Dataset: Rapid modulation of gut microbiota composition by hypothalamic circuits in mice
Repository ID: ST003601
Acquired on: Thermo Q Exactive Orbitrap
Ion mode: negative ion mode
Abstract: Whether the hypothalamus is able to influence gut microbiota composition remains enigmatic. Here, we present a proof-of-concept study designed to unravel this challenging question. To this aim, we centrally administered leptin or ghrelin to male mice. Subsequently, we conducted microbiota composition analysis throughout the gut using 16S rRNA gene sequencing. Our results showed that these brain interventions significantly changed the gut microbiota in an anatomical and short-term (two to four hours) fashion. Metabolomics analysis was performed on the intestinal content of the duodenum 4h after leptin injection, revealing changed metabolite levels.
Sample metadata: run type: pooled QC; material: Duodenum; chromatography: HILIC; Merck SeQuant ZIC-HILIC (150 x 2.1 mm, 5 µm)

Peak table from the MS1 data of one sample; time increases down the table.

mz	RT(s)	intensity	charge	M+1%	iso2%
226.9967	842	4.0e4	-	-	-
141.9869	842	3.6e4	-	-	-
68.0142	842	3.6e4	-	-	-
201.0023	842	3.4e4	-	-	-
453.2854	842	3.2e4	-	-	-
154.9484	842	2.4e4	-	-	-
162.8402	845	2.9e5	-	-	-
180.9739	845	2.1e5	-	-	-
164.9580	845	1.9e5	-	-	-
159.9730	845	1.4e5	-	-	-
116.9299	845	1.4e5	-	-	-
66.0097	845	1.1e5	-	-	-
142.9828	845	1.1e5	-	-	-
214.8803	845	9.8e4	-	-	-
258.9155	845	9.4e4	-	-	-
236.9535	845	9.3e4	-	-	-
357.2509	845	9.1e4	-	-	-
174.0028	845	7.3e4	-	-	-
313.9309	845	7.3e4	-	-	-
140.0131	845	6.8e4	-	-	-
63.9925	845	5.6e4	-	-	-
107.9951	845	5.5e4	-	-	-
126.9063	845	5.4e4	-	-	-
216.8774	845	4.3e4	-	-	-
136.0357	845	3.7e4	-	-	-
300.9011	845	3.3e4	-	-	-
178.9742	845	3.0e4	-	-	-
208.9351	848	2.7e5	-	-	-
102.9577	848	1.2e5	-	-	-
248.9603	848	1.0e5	-	-	-
140.9817	848	4.8e4	-	-	-
514.2837	848	3.9e4	-	-	-
232.9255	848	3.4e4	-	-	-
780.2083	848	3.4e4	-	-	-
219.9635	848	2.9e4	-	-	-
265.9501	848	2.8e4	-	-	-
147.9642	848	2.7e4	-	-	-
218.0787	852	2.6e5	-	-	-
153.0317	852	3.0e4	-	-	-
196.9475	852	2.6e4	-	-	-
129.9770	855	4.6e5	-	-	-
116.9085	855	5.4e4	-	-	-
194.9248	855	4.6e4	-	-	-
157.0377	855	4.3e4	-	-	-
170.9452	855	4.2e4	-	-	-
257.9187	855	3.8e4	-	-	-
144.9786	855	3.2e4	-	-	-
152.9971	855	2.4e4	-	-	-
90.9816	858	3.7e5	-	-	-
160.8430	858	3.1e5	-	-	-
112.9386	858	2.0e5	-	-	-
157.9772	858	1.5e5	-	-	-
197.9637	858	9.4e4	-	-	-
232.9446	858	6.4e4	-	-	-
326.9035	858	5.7e4	-	-	-
224.0416	858	5.1e4	-	-	-
118.0061	858	4.5e4	-	-	-
68.9941	858	3.7e4	-	-	-
159.8797	858	3.6e4	-	-	-
189.8588	862	2.0e5	-	-	-
203.9372	862	7.6e4	-	-	-
118.9053	862	6.0e4	-	-	-
104.9550	862	4.8e4	-	-	-
316.9478	862	4.6e4	-	-	-
209.9347	862	4.3e4	-	-	-
368.1937	862	4.2e4	-	-	-
211.9139	862	3.9e4	-	-	-
181.9386	862	3.7e4	-	-	-
186.9345	862	3.5e4	-	-	-
124.0165	862	3.2e4	-	-	-
187.8617	865	3.8e5	-	-	-
119.9482	865	1.9e5	-	-	-
267.1459	865	1.8e5	-	-	-
157.0128	865	1.2e5	-	-	-
189.9324	865	1.1e5	-	-	-
121.9453	865	8.5e4	-	-	-
210.9696	865	5.4e4	-	-	-
148.9712	865	4.1e4	-	-	-
262.9893	865	3.6e4	-	-	-
99.0095	865	3.6e4	-	-	-
237.9579	865	3.1e4	-	-	-
165.0315	865	2.9e4	-	-	-
160.8980	865	2.2e4	-	-	-
164.9485	868	6.6e4	-	-	-
129.0319	871	3.4e4	-	-	-
133.0203	875	1.0e5	-	-	-
75.0090	878	3.9e5	-	-	-
296.0516	878	2.7e5	-	-	-
594.1962	878	1.9e5	-	-	-
274.0693	878	1.2e5	-	-	-
479.1174	878	1.2e5	-	-	-
280.0353	878	8.5e4	-	-	-
228.0745	878	8.4e4	-	-	-
507.1174	878	7.4e4	-	-	-
78.9583	878	7.3e4	-	-	-
220.0328	878	6.1e4	-	-	-
137.0418	878	5.0e4	-	-	-
255.0096	878	3.7e4	-	-	-
177.0413	878	2.6e4	-	-	-
411.1305	881	6.5e5	1	12	-
273.0200	881	2.6e5	-	-	-
317.0100	881	2.2e5	-	-	-
122.9865	881	1.0e5	-	-	-
229.0618	881	6.4e4	-	-	-
78.9591	881	5.5e4	-	-	-
312.0255	881	3.9e4	-	-	-
547.1046	881	3.3e4	-	-	-
413.1623	881	3.0e4	-	-	-
276.9705	881	2.7e4	-	-	-
218.0359	884	1.8e5	-	-	-
133.0207	884	1.0e5	-	-	-
133.0103	884	9.2e4	-	-	-
428.1207	884	7.5e4	-	-	-
310.9317	884	6.6e4	-	-	-
306.0416	884	5.2e4	-	-	-
146.0293	884	3.4e4	-	-	-
259.0045	884	3.0e4	-	-	-
496.1080	884	2.6e4	-	-	-
68.9957	887	4.2e5	-	-	-
245.0543	887	3.1e5	-	-	-
267.1458	887	2.6e5	-	-	-
246.9876	887	8.0e4	-	-	-
313.0417	887	4.3e4	-	-	-
312.9287	887	3.9e4	-	-	-
286.0226	887	3.8e4	-	-	-
373.9948	887	3.6e4	-	-	-
401.1016	887	3.4e4	-	-	-
364.0391	891	6.7e4	-	-	-
192.0347	891	4.6e4	-	-	-
220.9628	891	4.0e4	-	-	-
289.0675	891	3.2e4	-	-	-
380.0135	891	2.8e4	-	-	-
138.0321	891	2.8e4	-	-	-
253.1305	894	1.8e5	-	-	-
84.9436	894	4.5e4	-	-	-
88.0412	894	3.1e4	-	-	-
185.0132	894	2.0e4	-	-	-
90.9808	897	4.0e5	-	-	-
354.1783	897	1.7e5	-	-	-
182.9976	897	1.3e5	-	-	-
155.0474	897	1.2e5	-	-	-
144.0314	897	4.5e4	-	-	-
171.0673	897	1.9e4	-	-	-
187.9425	900	1.6e5	-	-	-
455.2257	900	5.8e4	-	-	-
132.8691	904	6.5e5	-	-	-
164.9485	904	4.2e5	-	-	-
68.9958	904	4.1e5	-	-	-
216.9098	904	3.9e5	-	-	-
280.0260	904	2.8e5	-	-	-
175.0257	904	1.7e5	-	-	-
98.9568	904	1.6e5	-	-	-
232.9317	904	1.5e5	1	28	-
377.9937	904	1.1e5	-	-	-
229.9374	904	1.1e5	-	-	-
348.0139	904	9.6e4	-	-	-
88.9886	904	8.6e4	-	-	-
186.9303	904	8.4e4	-	-	-
159.9662	904	7.6e4	-	-	-
191.0204	904	7.5e4	-	-	-
233.9302	904	7.3e4	-	-	-
196.8855	904	7.0e4	-	-	-
267.9526	904	6.0e4	-	-	-
399.9752	904	4.6e4	-	-	-
186.9344	904	3.7e4	-	-	-
453.2856	904	3.4e4	-	-	-
181.9385	907	2.3e5	-	-	-
182.9961	907	1.3e5	-	-	-
124.9852	907	8.5e4	-	-	-
154.9198	907	7.6e4	-	-	-
135.9722	907	6.3e4	-	-	-
249.9422	907	6.1e4	-	-	-
216.9194	907	4.5e4	-	-	-
134.8664	910	3.5e5	-	-	-
248.9219	910	2.1e5	-	-	-
68.9958	917	4.9e5	-	-	-
286.1882	917	1.3e5	-	-	-
264.8722	917	5.0e4	-	-	-
153.0315	917	3.5e4	-	-	-
228.9992	920	1.9e5	-	-	-
143.0362	920	2.4e4	-	-	-
116.9299	923	1.6e5	-	-	-
317.1255	923	1.0e5	-	-	-
182.9810	923	8.9e4	-	-	-
144.9244	923	7.3e4	-	-	-
146.9245	923	4.4e4	-	-	-
138.8613	923	3.5e4	-	-	-
166.0156	923	3.5e4	-	-	-
178.8438	923	3.2e4	-	-	-
90.9811	926	3.7e5	-	-	-
102.9578	926	1.3e5	-	-	-
130.9585	926	1.1e5	-	-	-
217.9922	926	8.8e4	-	-	-
329.2195	926	6.9e4	-	-	-
326.9034	926	4.3e4	-	-	-
235.9264	926	3.6e4	-	-	-
316.9481	926	2.8e4	-	-	-
666.1627	926	2.4e4	-	-	-
207.9191	930	7.9e4	-	-	-
136.0526	930	3.0e4	-	-	-
168.9821	930	2.8e4	-	-	-
258.1819	933	3.0e5	-	-	-
315.2038	933	1.0e5	-	-	-
91.0228	936	6.6e4	-	-	-
140.9817	936	3.6e4	-	-	-
194.0830	936	3.4e4	-	-	-
303.2327	936	3.3e4	-	-	-
91.0334	936	3.1e4	-	-	-
299.9188	936	2.9e4	-	-	-
175.0033	936	2.9e4	-	-	-
181.0376	936	2.5e4	-	-	-
63.9926	939	6.8e4	-	-	-
132.9556	939	3.7e4	-	-	-
141.8691	939	2.9e4	-	-	-
159.8798	946	7.1e4	-	-	-
381.1895	946	6.2e4	-	-	-
241.8991	946	5.1e4	-	-	-
121.0056	946	3.5e4	-	-	-
91.0275	949	3.5e5	-	-	-
253.1306	949	2.6e5	-	-	-
248.9602	949	1.0e5	-	-	-
148.9508	949	4.2e4	-	-	-
191.8560	952	9.8e4	-	-	-
175.9696	952	8.9e4	-	-	-
254.0152	952	7.2e4	-	-	-
181.9482	952	4.7e4	-	-	-
300.9010	952	4.5e4	-	-	-
228.9794	952	2.5e4	-	-	-
186.8983	952	2.3e4	-	-	-
162.8402	955	6.3e5	-	-	-
189.8589	955	5.4e5	-	-	-
91.0270	955	3.4e5	-	-	-
214.8805	955	3.0e5	-	-	-
208.9351	955	2.1e5	-	-	-
164.8371	955	1.9e5	-	-	-
226.9665	955	1.2e5	-	-	-
216.8774	955	1.1e5	-	-	-
174.0029	955	1.1e5	-	-	-
345.2148	955	6.8e4	-	-	-
170.8718	955	5.9e4	-	-	-
118.9053	955	5.4e4	-	-	-
172.8688	955	4.7e4	-	-	-
224.9999	955	3.8e4	-	-	-
209.9495	955	3.1e4	-	-	-
141.9869	955	3.1e4	-	-	-
157.0378	955	2.7e4	-	-	-
539.2821	959	1.1e5	-	-	-
210.9322	959	9.9e4	-	-	-
130.9849	959	6.7e4	-	-	-
197.8904	959	5.9e4	-	-	-
158.8477	959	5.3e4	-	-	-
161.8769	959	5.3e4	-	-	-
208.9615	959	5.1e4	-	-	-
126.9063	959	4.4e4	-	-	-
243.9566	959	4.1e4	-	-	-
134.0010	959	2.7e4	-	-	-
366.9845	959	2.6e4	-	-	-
289.0676	959	2.2e4	-	-	-
68.9958	962	5.1e5	-	-	-
258.1820	962	3.5e5	-	-	-
129.9376	962	3.2e4	-	-	-
213.9115	962	3.2e4	-	-	-
140.0366	962	2.8e4	-	-	-
257.0714	965	2.6e5	-	-	-
147.0311	965	4.3e4	-	-	-
61.9751	965	1.8e4	-	-	-
90.9809	968	4.0e5	-	-	-
253.9869	968	1.1e5	-	-	-
137.0368	968	8.0e4	-	-	-
116.9085	968	3.8e4	-	-	-
309.1315	971	6.5e5	-	-	-
222.0500	971	5.0e5	1	8	-
239.0400	971	4.6e5	-	-	-
226.0696	971	4.3e5	-	-	-
318.1430	971	3.6e5	-	-	-
331.1135	971	2.5e5	-	-	-
190.0397	971	2.1e5	-	-	-
340.1251	971	1.6e5	-	-	-
212.0215	971	1.4e5	-	-	-
248.0510	971	1.3e5	-	-	-
155.0605	971	1.3e5	-	-	-
268.0547	971	1.0e5	-	-	-
162.0712	971	1.0e5	-	-	-
290.0369	971	9.3e4	-	-	-
294.9904	971	7.4e4	-	-	-
328.0275	971	6.5e4	-	-	-
282.0052	971	6.1e4	-	-	-
274.0110	971	4.4e4	-	-	-
136.0528	971	3.6e4	-	-	-
165.0418	971	3.5e4	-	-	-
231.0612	975	1.4e5	-	-	-
307.0273	975	4.3e4	-	-	-
214.0184	975	4.1e4	-	-	-
171.0073	975	2.8e4	-	-	-
143.0725	981	3.2e4	-	-	-
68.9957	984	5.0e5	-	-	-
168.9822	984	2.7e4	-	-	-
91.0276	987	3.8e5	-	-	-
276.1387	987	6.0e4	-	-	-
232.9250	987	4.2e4	-	-	-
183.0551	987	2.9e4	-	-	-
241.0920	991	5.5e5	-	-	-
219.1103	991	5.0e5	-	-	-
131.0838	991	3.5e5	-	-	-
183.1135	991	3.2e5	-	-	-
236.1003	991	2.5e5	-	-	-
273.0201	991	2.1e5	-	-	-
533.1047	991	2.0e5	-	-	-
209.0817	991	1.1e5	-	-	-
345.2147	991	1.0e5	-	-	-
174.1025	991	8.6e4	-	-	-
319.0350	991	7.1e4	-	-	-
99.0095	991	5.0e4	-	-	-
139.0049	991	4.5e4	-	-	-
127.9405	991	3.6e4	-	-	-
299.0962	991	3.5e4	-	-	-
112.0417	991	3.4e4	-	-	-
258.0817	994	1.5e5	-	-	-
309.0793	994	1.1e5	-	-	-
185.0131	994	8.2e4	-	-	-
386.2414	994	6.8e4	-	-	-
262.9894	994	6.7e4	-	-	-
143.0361	994	3.9e4	-	-	-
134.0009	994	3.9e4	-	-	-
110.0260	994	3.7e4	-	-	-
68.9943	994	3.6e4	-	-	-
303.2330	994	3.3e4	-	-	-
666.1634	994	2.9e4	-	-	-
222.9244	994	2.5e4	-	-	-
182.9982	997	1.2e5	-	-	-
272.1727	997	4.7e4	-	-	-
103.0048	997	4.4e4	-	-	-
244.9856	997	3.4e4	-	-	-
220.9625	1000	2.4e4	-	-	-
91.0281	1003	3.5e5	-	-	-
255.1097	1003	2.9e5	-	-	-
182.9829	1003	1.8e5	-	-	-
66.0097	1003	9.8e4	-	-	-
91.0225	1003	8.4e4	-	-	-
138.0321	1003	3.2e4	-	-	-
152.9970	1003	2.6e4	-	-	-
160.8431	1007	5.6e5	-	-	-
162.8402	1007	5.6e5	-	-	-
189.8589	1007	5.3e5	-	-	-
214.8805	1007	2.6e5	-	-	-
225.0999	1007	2.0e5	-	-	-
164.8371	1007	1.7e5	-	-	-
216.8775	1007	8.4e4	-	-	-
568.3104	1007	8.1e4	-	-	-
112.9911	1007	5.9e4	-	-	-
61.9900	1007	4.3e4	-	-	-
197.8904	1007	4.0e4	-	-	-
182.8976	1007	3.1e4	-	-	-
175.0032	1007	2.9e4	-	-	-
312.9287	1010	3.3e4	-	-	-
181.0377	1010	2.7e4	-	-	-
61.9753	1010	1.6e4	-	-	-
91.0271	1016	3.7e5	-	-	-
208.9351	1016	2.1e5	-	-	-
172.9587	1016	2.0e5	-	-	-
145.0994	1016	1.6e5	-	-	-
291.0283	1016	1.5e5	-	-	-
313.9309	1016	1.1e5	-	-	-
142.9829	1016	1.1e5	-	-	-
90.9891	1016	8.0e4	-	-	-
300.9010	1016	6.1e4	-	-	-
183.0052	1016	4.4e4	-	-	-
123.0628	1016	3.9e4	-	-	-
182.9229	1016	3.5e4	-	-	-
196.9475	1016	3.4e4	-	-	-
158.0831	1016	2.5e4	-	-	-
155.8754	1016	2.2e4	-	-	-
75.0090	1019	4.5e5	-	-	-
90.9808	1019	3.9e5	-	-	-
175.9696	1019	2.9e4	-	-	-
244.1668	1023	1.0e5	-	-	-
143.0724	1023	3.0e4	-	-	-
84.0097	1026	4.0e4	-	-	-
142.9763	1026	3.8e4	-	-	-
147.0310	1026	3.0e4	-	-	-
183.0557	1026	2.4e4	-	-	-
138.9816	1026	2.4e4	-	-	-
225.0999	1029	2.0e5	-	-	-
286.9507	1029	1.1e5	-	-	-
237.9503	1029	9.3e4	-	-	-
164.9580	1029	8.4e4	-	-	-
94.0121	1029	6.2e4	-	-	-
62.9853	1029	5.8e4	-	-	-
302.8982	1029	4.5e4	-	-	-
146.9246	1029	4.4e4	-	-	-
286.9118	1029	3.9e4	-	-	-
171.0073	1029	3.4e4	-	-	-
68.9958	1032	5.5e5	-	-	-
254.0153	1032	4.9e4	-	-	-
164.0478	1032	2.3e4	-	-	-
255.1099	1036	3.3e5	-	-	-
182.9810	1036	9.5e4	-	-	-
208.9741	1036	5.9e4	-	-	-
219.9634	1036	2.5e4	-	-	-
91.0245	1039	6.3e4	-	-	-
